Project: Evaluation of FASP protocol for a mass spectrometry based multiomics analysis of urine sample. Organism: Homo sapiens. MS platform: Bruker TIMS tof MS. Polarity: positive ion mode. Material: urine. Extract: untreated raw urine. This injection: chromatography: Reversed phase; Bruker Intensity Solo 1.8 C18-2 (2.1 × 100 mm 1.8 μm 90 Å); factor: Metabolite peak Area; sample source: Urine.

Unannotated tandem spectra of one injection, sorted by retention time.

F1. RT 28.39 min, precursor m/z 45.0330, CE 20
strong (>30%): 43.766

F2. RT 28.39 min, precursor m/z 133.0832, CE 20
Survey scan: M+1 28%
strong (>30%): 40.282 40.559 52.208 60.445 75.905 81.615 95.510 126.299

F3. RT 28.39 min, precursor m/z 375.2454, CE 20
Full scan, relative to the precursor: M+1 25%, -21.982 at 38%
strong (>30%): 375.246
medium (5-30%): 219.989
weak (<5%): 53.893 67.052 80.983 91.983 105.917 113.004 176.999 192.952 329.682

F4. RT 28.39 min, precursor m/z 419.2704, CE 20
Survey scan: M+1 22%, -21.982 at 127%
strong (>30%): 57.069 419.268
medium (5-30%): 91.090 131.957 216.164 272.243 276.063 279.205 288.842 298.256 308.742 314.162 332.035 355.093 399.183

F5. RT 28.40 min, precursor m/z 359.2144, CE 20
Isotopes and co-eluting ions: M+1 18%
strong (>30%): 57.069 209.938 229.206 359.210
medium (5-30%): 98.945 110.138 123.042 123.897 172.884 229.044 259.800 267.296 318.994

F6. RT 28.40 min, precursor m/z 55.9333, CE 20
strong (>30%): 55.934
medium (5-30%): 52.108 52.935 53.157

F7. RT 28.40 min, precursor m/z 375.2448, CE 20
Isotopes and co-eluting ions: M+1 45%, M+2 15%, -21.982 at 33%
strong (>30%): 375.244
weak (<5%): 48.918 77.064 133.133 138.126 182.999 297.108 298.902 352.359

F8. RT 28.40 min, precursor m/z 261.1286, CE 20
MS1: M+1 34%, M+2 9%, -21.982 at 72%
strong (>30%): 65.037 207.078
medium (5-30%): 228.813 256.890

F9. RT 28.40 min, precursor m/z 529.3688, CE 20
strong (>30%): 45.033 165.087 320.973
medium (5-30%): 49.024 136.990 150.186 175.119 197.946 216.198 238.834 269.186 290.218 293.325 299.125 314.363 314.992 360.230 387.909 398.255 431.732 441.879 444.029 449.867 464.214 467.009 489.452

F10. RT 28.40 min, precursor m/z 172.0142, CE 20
strong (>30%): 50.076 54.904 87.102 106.005 161.885

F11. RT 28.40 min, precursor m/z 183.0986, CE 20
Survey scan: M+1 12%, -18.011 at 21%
strong (>30%): 40.771 61.846 71.221 78.512 86.558 93.360 103.150 116.184 136.841 138.821

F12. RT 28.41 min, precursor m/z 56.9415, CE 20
strong (>30%): 47.938 48.013

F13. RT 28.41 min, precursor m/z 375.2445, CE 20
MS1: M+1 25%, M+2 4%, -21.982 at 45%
strong (>30%): 375.245
medium (5-30%): 269.927 330.974
weak (<5%): 45.940 67.976 90.006 114.954 135.128 158.840 167.956 190.949 196.133 203.058 210.197 274.730 303.320 338.386 372.446

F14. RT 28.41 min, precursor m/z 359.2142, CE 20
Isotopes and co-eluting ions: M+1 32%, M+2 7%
strong (>30%): 248.973 260.982
medium (5-30%): 46.064 48.071 67.974 110.991 147.017 180.041 232.182 237.210 242.785 272.331 272.746 275.828 320.765

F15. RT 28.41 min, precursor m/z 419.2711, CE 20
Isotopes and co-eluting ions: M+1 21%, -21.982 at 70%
strong (>30%): 135.967 192.030 419.271
medium (5-30%): 72.901 105.956 151.994 173.099 178.971 228.989 237.224 272.269 273.289 278.109 299.957 304.167 319.376 363.351 366.741

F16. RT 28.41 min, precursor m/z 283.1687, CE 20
strong (>30%): 43.018 45.033 55.065 71.085 89.057 144.991 241.086 277.862
medium (5-30%): 41.148 56.480 57.991 67.976 80.404 85.432 170.179 172.440 188.080 194.882 195.273 214.462 216.589 242.174

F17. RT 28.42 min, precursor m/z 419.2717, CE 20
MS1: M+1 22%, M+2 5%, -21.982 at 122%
strong (>30%): 73.027 419.269
medium (5-30%): 53.902 161.833 166.205 189.860 307.247 319.270 321.718 333.150 359.210

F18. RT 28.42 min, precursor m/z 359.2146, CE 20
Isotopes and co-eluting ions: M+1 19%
strong (>30%): 209.937 359.216
medium (5-30%): 76.069 102.020 164.052 208.760 211.862 292.252 336.896

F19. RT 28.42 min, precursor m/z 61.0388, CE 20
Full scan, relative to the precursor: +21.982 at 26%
strong (>30%): 58.415

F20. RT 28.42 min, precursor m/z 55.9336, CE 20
strong (>30%): 55.935
medium (5-30%): 50.582

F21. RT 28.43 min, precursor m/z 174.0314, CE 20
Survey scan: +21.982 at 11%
strong (>30%): 54.078 104.062 107.007 115.908

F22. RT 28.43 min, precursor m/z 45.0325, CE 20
strong (>30%): 40.711 42.121

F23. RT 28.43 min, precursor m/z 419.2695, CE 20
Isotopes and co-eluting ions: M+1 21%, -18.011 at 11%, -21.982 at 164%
strong (>30%): 43.017 419.271
medium (5-30%): 128.146 180.920 196.021 202.141 309.986 327.335 356.086 361.869 379.437 392.267 394.446 416.276

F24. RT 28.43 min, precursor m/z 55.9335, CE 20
strong (>30%): 43.416 48.973 50.901

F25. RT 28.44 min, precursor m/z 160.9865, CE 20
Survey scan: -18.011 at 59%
strong (>30%): 133.031
medium (5-30%): 70.899 76.980 127.936 153.034

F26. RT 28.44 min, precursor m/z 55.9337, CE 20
strong (>30%): 49.102 55.935
medium (5-30%): 40.705 51.348 51.999

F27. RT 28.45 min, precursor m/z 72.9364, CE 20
strong (>30%): 55.933
medium (5-30%): 41.809 43.193 46.247 48.543 55.429 63.849 66.028 68.069

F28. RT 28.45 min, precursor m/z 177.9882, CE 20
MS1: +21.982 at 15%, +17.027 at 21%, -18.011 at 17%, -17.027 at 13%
strong (>30%): 45.033 56.941
medium (5-30%): 82.064 110.908 124.981

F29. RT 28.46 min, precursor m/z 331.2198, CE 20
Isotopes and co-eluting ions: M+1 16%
strong (>30%): 57.069 178.917 192.909 241.950 270.281 331.221
medium (5-30%): 55.932 57.010 82.064 88.943 130.057 147.872 156.023 167.893 186.136 209.801 209.960 210.968 223.940 292.185

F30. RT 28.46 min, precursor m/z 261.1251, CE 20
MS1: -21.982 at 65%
strong (>30%): 261.127
medium (5-30%): 121.962 178.997 202.006 217.988
weak (<5%): 82.951 116.106 207.164 208.832 238.244 250.243

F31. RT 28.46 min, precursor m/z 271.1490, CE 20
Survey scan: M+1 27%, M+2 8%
strong (>30%): 107.928 132.922 133.900 166.998
medium (5-30%): 42.974 44.956 180.208 214.835

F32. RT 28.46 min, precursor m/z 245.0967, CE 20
strong (>30%): 57.069 58.064 76.075 100.073

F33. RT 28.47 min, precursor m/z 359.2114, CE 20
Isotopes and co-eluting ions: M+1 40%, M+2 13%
strong (>30%): 213.935 255.224 341.303 359.215
medium (5-30%): 101.108 113.972 236.731 259.167 272.103 294.980 316.825 317.699 326.173

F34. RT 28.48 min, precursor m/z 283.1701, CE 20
strong (>30%): 45.033 55.054 57.069
medium (5-30%): 43.053 136.127 149.128
weak (<5%): 43.857 46.169 61.698 64.404 85.249 116.251 123.408 131.052 138.170 151.065 156.133 189.717 192.450 197.546 207.870 234.155 237.907

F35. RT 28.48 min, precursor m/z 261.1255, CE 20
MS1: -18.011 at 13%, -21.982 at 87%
strong (>30%): 156.081 261.127
medium (5-30%): 61.042 66.039 136.990 151.173 153.085 198.852 216.252 225.926 246.813

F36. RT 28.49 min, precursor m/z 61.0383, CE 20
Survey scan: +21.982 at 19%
strong (>30%): 52.946 56.259

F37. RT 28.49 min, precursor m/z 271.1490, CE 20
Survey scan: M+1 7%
strong (>30%): 45.033 158.966 160.805 210.966
medium (5-30%): 81.981 102.901 121.064 123.947 147.003 150.971 151.044 160.018 217.000 252.758 260.997 262.319 263.033

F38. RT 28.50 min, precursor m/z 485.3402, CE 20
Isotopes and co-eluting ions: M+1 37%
strong (>30%): 45.033 121.064 209.114 400.831
medium (5-30%): 90.076 122.850 151.050 169.029 223.967 256.069 271.331 317.242 324.792 330.776 341.847 351.760 359.201 369.346 370.834 388.882 434.237 461.847

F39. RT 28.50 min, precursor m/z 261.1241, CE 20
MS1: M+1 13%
strong (>30%): 72.936 102.947 144.990 223.047
medium (5-30%): 78.992 88.053 120.078 210.895

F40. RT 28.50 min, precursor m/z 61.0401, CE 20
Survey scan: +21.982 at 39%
strong (>30%): 51.021
medium (5-30%): 40.710 43.171 55.980 57.916

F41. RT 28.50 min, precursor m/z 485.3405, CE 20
strong (>30%): 43.054 170.009 247.204 388.957
medium (5-30%): 61.965 103.895 135.077 170.905 183.010 226.943 230.239 240.908 269.950 287.049 291.090 291.863 315.858 386.159 398.436 436.842 461.833 465.794

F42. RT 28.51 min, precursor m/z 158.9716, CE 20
strong (>30%): 55.934 56.941
medium (5-30%): 42.898 44.619 50.657 51.281 59.500 78.546 120.599

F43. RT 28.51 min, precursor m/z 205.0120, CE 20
strong (>30%): 50.535 57.761 75.369 89.846 91.138 109.466 110.796 120.523 171.956

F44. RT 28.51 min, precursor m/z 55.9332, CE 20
strong (>30%): 55.934
medium (5-30%): 40.874 41.499 45.193 48.051

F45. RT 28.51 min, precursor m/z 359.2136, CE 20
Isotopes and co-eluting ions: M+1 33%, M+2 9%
strong (>30%): 93.069 180.863 209.938
medium (5-30%): 192.865 275.014 278.109 296.139 306.036 326.147 345.039 345.203 346.981

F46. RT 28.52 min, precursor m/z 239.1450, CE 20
strong (>30%): 45.032
medium (5-30%): 48.462 55.213 55.839 67.729 68.545 72.312 78.948 81.259 93.554 131.181 132.452 135.526 137.546 171.805 175.535 189.462 202.920 202.987

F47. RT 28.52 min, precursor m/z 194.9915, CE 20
strong (>30%): 45.033
medium (5-30%): 48.051 88.954 193.057

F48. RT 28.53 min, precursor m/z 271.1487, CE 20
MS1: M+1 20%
strong (>30%): 41.037 108.913 166.929
medium (5-30%): 113.061 165.812 167.171 200.936 212.965 247.253 256.165 262.136

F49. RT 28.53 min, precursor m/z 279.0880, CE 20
strong (>30%): 56.941 70.955 114.980 114.994 117.970 118.940 130.976 151.959 158.972 160.964 171.033 176.981 177.981 178.995
medium (5-30%): 51.958 55.934 63.009 70.047 89.937 100.868 117.933 148.158 194.194 201.043 217.131 254.006

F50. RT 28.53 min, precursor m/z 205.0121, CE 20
strong (>30%): 64.930 122.112 158.951 167.024

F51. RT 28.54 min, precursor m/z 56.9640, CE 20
strong (>30%): 43.360 49.326
